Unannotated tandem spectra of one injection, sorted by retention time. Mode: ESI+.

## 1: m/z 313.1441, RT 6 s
msms = {59.063: 2, 91.055: 77, 102.092: 2, 142.125: 2, 149.023: 100, 170.043: 3, 170.080: 2, 170.117: 4, 205.086: 26, 212.129: 5, 239.066: 3, 313.145: 52}

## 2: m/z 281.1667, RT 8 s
msms = {121.028: 5, 122.032: 4, 123.034: 4, 149.022: 52, 150.026: 78, 151.028: 100, 160.998: 3, 205.087: 4, 206.088: 7, 207.090: 17, 219.080: 2, 281.166: 35}

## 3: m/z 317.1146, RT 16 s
msms = {59.063: 4, 88.112: 3, 98.974: 6, 102.090: 5, 136.927: 5, 197.071: 3, 197.095: 8, 214.946: 4, 233.140: 3, 256.960: 70, 256.995: 3, 257.032: 3, 257.105: 5, 258.248: 4, 264.232: 3, 275.153: 3, 276.054: 3, 282.243: 9, 299.196: 3, 299.224: 3, 300.253: 6, 317.110: 100}

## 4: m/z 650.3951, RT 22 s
msms = {112.896: 16, 114.892: 9, 201.933: 15, 219.027: 12, 222.985: 8, 262.755: 13, 268.829: 6, 320.716: 11, 322.719: 7, 334.691: 6, 336.686: 15, 338.680: 8, 364.905: 10, 366.907: 10, 502.792: 8, 552.593: 7, 576.232: 100, 592.208: 40, 592.232: 14, 633.371: 6, 641.901: 7, 650.402: 28}

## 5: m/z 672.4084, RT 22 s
msms = {112.895: 53, 114.893: 32, 201.932: 38, 219.025: 39, 222.984: 31, 260.758: 31, 262.759: 50, 268.827: 44, 270.828: 33, 292.876: 50, 294.869: 26, 308.842: 29, 334.690: 29, 336.697: 28, 360.741: 34, 476.667: 36, 508.586: 27, 516.675: 63, 574.624: 36, 574.705: 31, 592.197: 30, 672.407: 100}

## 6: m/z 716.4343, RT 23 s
msms = {112.896: 45, 201.935: 44, 222.988: 48, 234.914: 37, 264.757: 31, 270.827: 33, 288.796: 40, 292.875: 63, 294.872: 62, 308.849: 51, 310.849: 64, 332.884: 34, 364.729: 42, 364.906: 29, 422.690: 54, 520.661: 100, 520.837: 73, 536.638: 70, 536.814: 36, 544.712: 45, 618.643: 48, 618.811: 73}

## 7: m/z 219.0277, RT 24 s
msms = {120.967: 3, 136.940: 100, 219.027: 10}

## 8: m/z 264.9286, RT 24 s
msms = {81.046: 2, 114.893: 4, 122.071: 32, 136.938: 2, 144.047: 13, 149.024: 5, 165.968: 2, 166.951: 100, 264.928: 14}

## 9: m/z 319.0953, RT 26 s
msms = {122.925: 4, 136.940: 57, 138.938: 89, 150.938: 5, 168.948: 11, 198.959: 4, 218.942: 20, 220.902: 9, 220.941: 44, 234.918: 11, 236.914: 24, 258.982: 25, 319.099: 100}

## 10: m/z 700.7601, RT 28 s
msms = {112.893: 4, 136.940: 10, 176.874: 5, 210.872: 7, 234.918: 17, 308.851: 52, 315.103: 5, 332.894: 26, 406.826: 21, 407.023: 7, 407.195: 4, 422.912: 7, 425.140: 93, 430.868: 8, 444.884: 8, 504.805: 62, 504.938: 7, 505.129: 5, 542.879: 9, 602.783: 100, 602.928: 5, 640.871: 5}

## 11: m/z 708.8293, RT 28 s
msms = {136.939: 17, 218.942: 11, 234.916: 39, 316.921: 48, 332.895: 50, 414.901: 36, 425.135: 20, 426.137: 4, 427.134: 4, 430.865: 5, 453.179: 6, 512.762: 4, 512.872: 65, 520.857: 4, 528.852: 17, 528.870: 6, 610.749: 9, 610.852: 100, 648.948: 6, 649.163: 4, 649.192: 8, 708.838: 96}

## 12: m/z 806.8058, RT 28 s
msms = {136.939: 15, 176.873: 11, 184.075: 22, 218.943: 16, 234.916: 52, 316.923: 45, 332.897: 83, 414.897: 48, 425.125: 22, 425.140: 42, 430.875: 18, 512.870: 90, 528.858: 37, 596.905: 10, 610.849: 100, 610.890: 21, 626.826: 46, 708.820: 44, 708.899: 16, 709.003: 21, 746.798: 57, 806.802: 74}

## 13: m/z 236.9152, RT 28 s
msms = {98.977: 3, 136.940: 49, 138.938: 100, 176.874: 5, 219.133: 3, 236.915: 41}

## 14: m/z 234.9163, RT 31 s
msms = {136.940: 100, 179.109: 3, 234.918: 27}

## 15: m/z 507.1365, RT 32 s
msms = {409.160: 5, 409.194: 2, 425.136: 100, 507.144: 12}

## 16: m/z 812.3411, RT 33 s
msms = {425.137: 100, 426.140: 99, 453.168: 2, 454.175: 2, 627.539: 3}

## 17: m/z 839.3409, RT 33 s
msms = {425.136: 41, 453.167: 100, 839.340: 13}

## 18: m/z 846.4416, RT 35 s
msms = {119.085: 12, 135.080: 4, 281.139: 9, 295.117: 3, 397.200: 3, 415.211: 100, 432.238: 51, 846.443: 22}

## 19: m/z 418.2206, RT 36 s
msms = {91.053: 2, 107.083: 2, 119.085: 37, 120.089: 38, 121.092: 13, 122.098: 3, 133.066: 2, 134.068: 1, 135.080: 5, 136.084: 4, 137.090: 4, 138.089: 1, 281.133: 4, 283.149: 3, 284.151: 1, 335.197: 3, 383.177: 1, 383.199: 1, 383.235: 3, 383.280: 6, 401.227: 2, 418.221: 100}

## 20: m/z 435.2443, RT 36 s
msms = {119.085: 23, 120.088: 21, 121.093: 5, 135.080: 8, 136.083: 8, 137.087: 3, 283.146: 4, 284.144: 4, 417.221: 5, 418.221: 100, 435.248: 31}

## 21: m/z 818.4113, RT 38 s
msms = {119.085: 12, 135.080: 3, 267.124: 2, 281.137: 5, 387.182: 29, 404.207: 17, 415.211: 100, 432.238: 59, 818.415: 42}

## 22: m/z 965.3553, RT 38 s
msms = {453.168: 100, 491.127: 4, 551.143: 19, 867.378: 11, 905.325: 5, 965.355: 26}

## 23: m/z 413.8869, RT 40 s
msms = {88.115: 35, 119.084: 100, 133.064: 52, 135.085: 17, 135.116: 12, 147.078: 19, 263.124: 41, 267.123: 88, 280.123: 28, 285.123: 42, 319.221: 12, 323.178: 15, 331.241: 26, 337.238: 16, 341.191: 75, 341.214: 14, 379.243: 20, 379.267: 33, 397.197: 37, 397.224: 58, 397.267: 66, 397.293: 20}

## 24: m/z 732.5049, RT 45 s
msms = {318.300: 100, 453.167: 15, 454.170: 25, 732.508: 9}

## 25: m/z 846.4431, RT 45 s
msms = {119.085: 9, 135.080: 3, 281.139: 7, 397.201: 2, 415.211: 100, 432.238: 35, 846.442: 18}

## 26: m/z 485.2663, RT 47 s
msms = {71.062: 32, 424.978: 1, 450.345: 1, 467.389: 1, 485.268: 100}

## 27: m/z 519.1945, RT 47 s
msms = {119.085: 4, 385.112: 2, 415.211: 3, 416.217: 12, 437.195: 100, 453.172: 4, 459.178: 18, 502.290: 8, 519.195: 34}

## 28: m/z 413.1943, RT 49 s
msms = {83.048: 3, 105.069: 4, 111.044: 2, 115.076: 5, 119.087: 3, 129.055: 2, 133.066: 77, 135.077: 3, 157.095: 2, 185.101: 3, 205.082: 2, 245.122: 4, 261.117: 4, 263.130: 21, 279.124: 55, 353.005: 3, 353.238: 10, 395.194: 12, 395.239: 3, 396.309: 3, 397.195: 3, 413.197: 100}

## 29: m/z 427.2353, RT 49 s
msms = {59.064: 20, 178.111: 1, 230.247: 1, 307.206: 5, 344.976: 1, 356.263: 2, 409.234: 1, 410.171: 1, 410.302: 1, 410.327: 2, 427.234: 100}

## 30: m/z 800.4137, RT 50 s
msms = {119.086: 7, 281.138: 5, 313.120: 13, 369.183: 45, 386.208: 29, 415.211: 100, 432.235: 26, 453.166: 4, 616.163: 3, 740.198: 5, 800.423: 29}

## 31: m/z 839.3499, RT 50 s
msms = {423.159: 7, 424.162: 8, 425.144: 82, 453.165: 100, 454.171: 12, 455.167: 20, 839.353: 42}

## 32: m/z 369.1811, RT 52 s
msms = {83.050: 8, 158.072: 2, 159.118: 2, 173.095: 5, 175.014: 6, 227.046: 5, 257.054: 13, 309.005: 2, 309.201: 4, 313.122: 100, 351.295: 3, 352.272: 2, 369.184: 92}

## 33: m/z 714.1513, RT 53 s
msms = {537.116: 4, 610.143: 26, 616.171: 2, 654.132: 100, 672.144: 8, 714.153: 70}

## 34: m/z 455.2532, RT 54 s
msms = {59.063: 31, 455.254: 100}

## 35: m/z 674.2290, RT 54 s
msms = {555.174: 3, 557.163: 2, 614.181: 100, 616.174: 53, 674.228: 14}

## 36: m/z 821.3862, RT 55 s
msms = {407.125: 2, 407.181: 96, 423.160: 4, 437.193: 100, 453.169: 44, 761.279: 2, 821.389: 49}

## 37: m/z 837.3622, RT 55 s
msms = {423.157: 82, 423.223: 3, 437.197: 3, 439.202: 2, 453.168: 100, 495.217: 5, 652.543: 3, 837.366: 34}

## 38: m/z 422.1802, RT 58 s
msms = {119.023: 2, 175.017: 9, 227.046: 2, 232.015: 2, 293.035: 15, 349.097: 79, 362.154: 5, 387.318: 2, 405.160: 100}

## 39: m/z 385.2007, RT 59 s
msms = {105.069: 3, 130.054: 3, 133.065: 100, 235.135: 4, 251.128: 55, 284.189: 2, 295.227: 2, 303.152: 2, 317.109: 3, 325.043: 2, 367.194: 6, 368.380: 3, 385.204: 15}

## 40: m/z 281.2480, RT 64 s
msms = {57.072: 4, 93.038: 2, 95.086: 2, 97.103: 2, 107.088: 2, 121.027: 5, 122.034: 4, 123.035: 3, 133.066: 4, 135.079: 5, 149.023: 51, 150.026: 91, 151.028: 100, 161.130: 3, 205.087: 4, 206.090: 9, 207.091: 20, 219.015: 2, 239.145: 4, 245.232: 3, 263.237: 6, 281.247: 20}

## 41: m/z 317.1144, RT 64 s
msms = {57.071: 1, 59.061: 1, 71.087: 1, 81.070: 1, 95.088: 1, 98.976: 1, 107.090: 1, 121.096: 1, 127.112: 1, 141.127: 1, 153.104: 1, 196.958: 1, 239.100: 1, 246.232: 3, 254.252: 1, 256.963: 4, 264.240: 4, 281.256: 2, 282.250: 28, 299.258: 1, 300.262: 15, 317.115: 100}

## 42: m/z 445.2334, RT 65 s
msms = {59.062: 24, 88.115: 3, 89.059: 1, 119.084: 2, 250.050: 2, 258.195: 4, 265.149: 4, 301.140: 9, 315.175: 2, 325.194: 3, 384.941: 3, 385.181: 7, 410.294: 11, 427.281: 9, 427.332: 2, 428.216: 21, 428.288: 6, 428.333: 2, 428.374: 2, 445.236: 100}

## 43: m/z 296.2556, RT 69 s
msms = {57.071: 2, 121.028: 4, 149.023: 100, 205.085: 15, 279.160: 22, 296.257: 14}

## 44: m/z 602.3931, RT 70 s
msms = {184.073: 32, 526.331: 3, 544.340: 100, 602.392: 20}

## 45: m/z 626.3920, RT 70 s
msms = {184.074: 30, 550.333: 4, 568.341: 100, 626.387: 18}

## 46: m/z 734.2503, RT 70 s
msms = {616.178: 100, 674.230: 25, 734.252: 11}

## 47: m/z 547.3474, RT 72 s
msms = {86.099: 1, 125.000: 1, 127.002: 1, 184.073: 20, 185.076: 11, 186.078: 11, 187.081: 2, 361.272: 1, 527.342: 1, 529.345: 3, 530.371: 1, 545.599: 1, 547.349: 100}

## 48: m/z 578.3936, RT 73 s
msms = {184.073: 35, 502.328: 4, 520.341: 100, 578.386: 19}

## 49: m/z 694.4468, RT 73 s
msms = {184.072: 28, 502.337: 2, 520.339: 98, 568.340: 15, 579.534: 7, 694.450: 100}

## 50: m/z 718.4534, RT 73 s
msms = {184.073: 25, 526.330: 3, 544.340: 100, 616.175: 10, 617.189: 3, 718.451: 100}

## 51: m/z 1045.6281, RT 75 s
msms = {184.073: 10, 520.338: 50, 544.340: 98, 568.336: 3, 1045.628: 100}

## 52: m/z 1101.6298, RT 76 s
msms = {499.224: 2, 523.220: 2, 544.332: 1, 558.293: 12, 566.320: 1, 567.319: 1, 568.345: 1, 582.295: 13, 1101.630: 100}

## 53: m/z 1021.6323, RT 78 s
msms = {184.073: 7, 520.339: 100, 544.340: 12, 1021.620: 69}

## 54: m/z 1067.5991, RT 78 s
msms = {184.074: 1, 483.250: 2, 507.244: 4, 520.339: 3, 521.341: 1, 542.321: 21, 544.347: 2, 566.322: 43, 590.310: 1, 1006.547: 1, 1067.609: 100}

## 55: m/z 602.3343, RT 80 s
msms = {184.073: 26, 526.326: 4, 544.340: 100, 602.329: 9}

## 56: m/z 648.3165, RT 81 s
msms = {184.072: 6, 361.277: 2, 485.201: 6, 502.291: 4, 507.244: 10, 507.266: 5, 507.358: 2, 520.344: 6, 521.351: 2, 522.349: 11, 558.278: 3, 560.161: 2, 566.322: 39, 588.179: 2, 588.250: 4, 588.297: 6, 619.167: 12, 630.178: 6, 631.208: 2, 631.390: 2, 631.431: 4, 648.326: 100}

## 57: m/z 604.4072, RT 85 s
msms = {184.073: 31, 528.345: 3, 546.356: 100, 604.410: 23}

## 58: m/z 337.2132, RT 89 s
msms = {59.063: 100, 152.044: 3, 171.127: 3, 254.146: 5, 279.093: 3, 320.293: 2, 337.214: 66}

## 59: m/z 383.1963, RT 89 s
msms = {59.061: 3, 79.056: 3, 81.072: 3, 85.066: 2, 95.092: 5, 97.065: 3, 107.084: 3, 119.087: 16, 135.080: 3, 163.152: 6, 247.248: 9, 249.148: 10, 282.141: 7, 301.142: 100, 322.169: 3, 322.984: 8, 323.009: 3, 323.193: 60, 348.234: 2, 348.253: 5, 365.304: 9, 366.352: 4}

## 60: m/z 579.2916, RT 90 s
msms = {184.075: 2, 301.141: 100, 521.344: 17, 562.282: 2}

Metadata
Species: Mus musculus
Material: liver
Method: QTOF positive mode
Genotype: wild type
Medium: high fat diet for 10 weeks
Title: Metabolomics Workbench ST000683 - GNPS - Untargeted Lipidomics for hepatic lipid profile wild type versus knockout
Tags: Metabolomics Workbench, ST000683, MS analysis
MassIVE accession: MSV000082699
